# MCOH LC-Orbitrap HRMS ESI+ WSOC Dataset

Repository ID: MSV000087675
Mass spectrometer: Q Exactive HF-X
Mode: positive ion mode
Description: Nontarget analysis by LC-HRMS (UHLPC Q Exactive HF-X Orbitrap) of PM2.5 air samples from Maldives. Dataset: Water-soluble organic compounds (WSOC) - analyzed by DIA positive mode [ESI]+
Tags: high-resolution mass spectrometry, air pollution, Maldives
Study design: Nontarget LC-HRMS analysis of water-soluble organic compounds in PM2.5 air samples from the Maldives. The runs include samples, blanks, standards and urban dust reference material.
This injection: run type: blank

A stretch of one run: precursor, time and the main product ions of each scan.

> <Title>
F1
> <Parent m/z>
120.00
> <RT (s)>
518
55.055   0.12
58.029   0.06
58.065   0.52
59.061   0.14
59.073   0.38
60.045   1.00
62.929   0.09
67.054   0.08
69.070   0.16
79.059   0.18
96.085   0.10
100.079   0.14
114.091   0.28
118.086   0.32

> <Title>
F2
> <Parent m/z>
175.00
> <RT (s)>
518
55.055   0.21
58.065   0.28
59.061   0.44
62.929   0.66
63.929   0.36
64.927   0.29
65.926   0.23
73.076   0.34
91.059   0.22
118.086   0.74
135.044   0.36
138.993   1.00
139.018   0.19
140.991   0.46

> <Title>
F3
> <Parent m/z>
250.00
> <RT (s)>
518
53.039   0.19
59.061   1.00
62.929   0.17
63.929   0.18
65.039   0.27
65.926   0.17
79.059   0.24
89.066   0.16
91.059   0.49
93.074   0.46
95.053   0.22
121.065   0.25
165.055   0.33
180.045   0.19

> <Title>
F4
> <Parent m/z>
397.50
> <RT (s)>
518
55.018   0.08
55.055   0.05
57.070   0.06
59.061   1.00
71.086   0.06
81.077   0.04
87.050   0.06
91.059   0.05
99.047   0.07
149.023   0.06
220.082   0.10
260.113   0.26
360.202   0.36
361.205   0.08

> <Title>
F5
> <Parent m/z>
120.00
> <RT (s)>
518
55.055   0.13
58.029   0.07
58.065   0.55
59.061   0.14
59.073   0.44
60.045   1.00
62.929   0.12
67.054   0.07
69.070   0.18
79.059   0.22
96.085   0.11
100.079   0.13
114.091   0.34
118.086   0.36

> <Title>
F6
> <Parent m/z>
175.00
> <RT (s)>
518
58.065   0.34
59.061   0.49
62.929   1.00
63.929   0.43
64.927   0.47
65.926   0.26
72.044   0.24
73.076   0.33
91.059   0.26
118.086   0.81
135.044   0.43
138.993   0.95
139.018   0.24
140.991   0.44

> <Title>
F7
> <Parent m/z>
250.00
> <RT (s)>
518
53.039   0.16
59.061   1.00
62.929   0.20
63.929   0.18
65.039   0.24
65.926   0.16
79.059   0.24
89.066   0.15
91.059   0.49
93.074   0.43
95.053   0.21
121.065   0.26
165.055   0.29
180.045   0.19

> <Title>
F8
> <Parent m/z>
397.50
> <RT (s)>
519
55.018   0.11
57.070   0.07
59.061   1.00
62.929   0.05
71.086   0.05
81.077   0.05
84.088   0.05
87.050   0.06
99.047   0.11
149.023   0.05
220.082   0.15
260.113   0.37
360.202   0.55
361.205   0.11

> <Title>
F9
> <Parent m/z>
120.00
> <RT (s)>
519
55.055   0.14
58.029   0.06
58.065   0.60
59.061   0.16
59.073   0.48
60.045   1.00
62.929   0.11
67.054   0.08
69.070   0.19
79.059   0.20
96.085   0.11
100.079   0.12
114.091   0.35
118.086   0.38

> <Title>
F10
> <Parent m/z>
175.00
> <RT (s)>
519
55.055   0.19
58.065   0.25
59.061   0.46
62.929   0.67
63.929   0.34
64.927   0.32
65.926   0.21
72.044   0.22
73.076   0.34
91.059   0.23
118.086   0.72
135.044   0.36
138.993   1.00
140.991   0.42

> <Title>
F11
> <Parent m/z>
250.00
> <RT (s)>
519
53.039   0.17
59.061   1.00
63.929   0.19
65.039   0.26
65.926   0.17
79.059   0.24
91.059   0.48
93.074   0.44
95.053   0.21
105.046   0.16
121.065   0.25
165.055   0.31
180.045   0.20
181.029   0.15

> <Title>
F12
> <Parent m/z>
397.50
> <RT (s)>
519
55.018   0.14
55.055   0.06
57.070   0.08
59.061   1.00
62.929   0.07
73.028   0.06
84.087   0.06
87.050   0.07
99.047   0.14
149.023   0.06
220.082   0.17
260.113   0.46
360.201   0.63
361.205   0.12
